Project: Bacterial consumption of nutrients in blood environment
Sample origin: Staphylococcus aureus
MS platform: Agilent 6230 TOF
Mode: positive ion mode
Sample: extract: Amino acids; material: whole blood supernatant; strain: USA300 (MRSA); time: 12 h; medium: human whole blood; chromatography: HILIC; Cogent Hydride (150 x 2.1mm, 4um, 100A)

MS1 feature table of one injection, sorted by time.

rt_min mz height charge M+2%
5.10 264.150 1.8e4 - -
5.10 431.181 1.8e4 - -
5.10 824.556 1.6e4 1 -
5.10 828.540 1.5e4 1 -
5.10 727.572 1.4e4 1 -
5.10 532.237 1.3e4 - -
5.10 332.117 1.0e4 - -
5.10 848.554 1.0e4 - -
5.10 749.556 8.8e3 - -
5.10 202.076 8.3e3 - -
5.10 210.053 7.9e3 - -
5.10 551.385 7.9e3 - -
5.10 823.548 7.0e3 - -
5.10 575.482 6.6e3 - -
5.12 209.103 3.3e4 - -
5.12 798.539 2.6e4 1 -
5.12 256.302 2.1e4 - -
5.12 355.124 1.9e4 - -
5.12 165.057 1.7e4 - -
5.12 310.128 1.4e4 - -
5.12 286.276 1.1e4 - -
5.12 742.570 1.0e4 - -
5.12 397.223 9.9e3 - -
5.12 136.129 8.3e3 - -
5.12 767.561 7.2e3 - -
5.12 556.362 7.2e3 - -
5.14 149.062 2.7e4 - -
5.14 297.064 1.9e4 - -
5.14 490.225 1.6e4 - -
5.14 210.114 1.4e4 - -
5.14 549.084 1.3e4 - -
5.14 1118.470 1.3e4 1 -
5.14 304.156 1.0e4 - -
5.14 580.321 1.0e4 - -
5.14 165.096 1.0e4 - -
5.14 625.374 9.8e3 - -
5.14 526.248 9.6e3 - -
5.14 706.262 9.0e3 - -
5.14 220.042 9.0e3 - -
5.14 465.241 7.8e3 - -
5.14 479.258 6.6e3 - -
5.15 729.591 2.7e4 1 -
5.15 739.517 1.8e4 - -
5.15 751.566 1.3e4 - -
5.15 305.176 1.3e4 - -
5.15 1073.705 1.1e4 - -
5.15 871.321 1.0e4 - -
5.15 317.157 7.8e3 - -
5.17 514.291 3.6e4 - -
5.17 493.285 2.7e4 - -
5.17 328.284 2.7e4 - -
5.17 133.032 2.5e4 - -
5.17 536.278 2.2e4 1 -
5.17 411.261 1.7e4 - -
5.17 427.258 1.7e4 - -
5.17 246.245 1.6e4 - -
5.17 515.286 1.5e4 - -
5.17 73.081 1.4e4 - -
5.17 418.373 1.4e4 - -
5.17 848.306 1.4e4 - -
5.17 675.543 1.3e4 - -
5.17 716.398 1.2e4 - -
5.17 56.050 1.2e4 - -
5.17 344.221 1.1e4 - -
5.17 416.295 1.0e4 - -
5.17 202.218 1.0e4 - -
5.17 214.255 1.0e4 - -
5.17 314.228 9.9e3 - -
5.17 339.202 9.2e3 - -
5.17 478.297 7.6e3 - -
5.17 421.239 7.5e3 - -
5.17 483.274 7.4e3 - -
5.17 608.377 7.2e3 - -
5.17 556.285 7.0e3 - -
5.17 301.156 6.5e3 - -
5.19 433.247 3.2e4 1 -
5.19 55.053 2.2e4 - -
5.19 147.093 1.8e4 - -
5.19 164.125 1.5e4 - -
5.19 286.202 1.4e4 - -
5.19 57.061 1.3e4 - -
5.19 394.246 1.2e4 - -
5.19 450.257 1.2e4 - -
5.19 572.360 1.1e4 - -
5.19 377.201 8.3e3 - -
5.19 562.287 8.0e3 - -
5.19 354.988 7.6e3 - -
5.19 318.300 6.7e3 - -
5.20 263.091 2.7e4 - -
5.20 725.555 2.5e4 1 -
5.20 172.187 1.8e4 - -
5.20 218.208 1.5e4 - -
5.20 474.111 6.9e3 - -
5.22 259.157 2.9e4 - -
5.22 131.090 2.5e4 - -
5.22 271.157 2.1e4 - -
5.22 290.165 1.9e4 - -
5.22 650.454 1.8e4 1 -
5.22 316.216 1.7e4 - -
5.22 175.118 1.7e4 - -
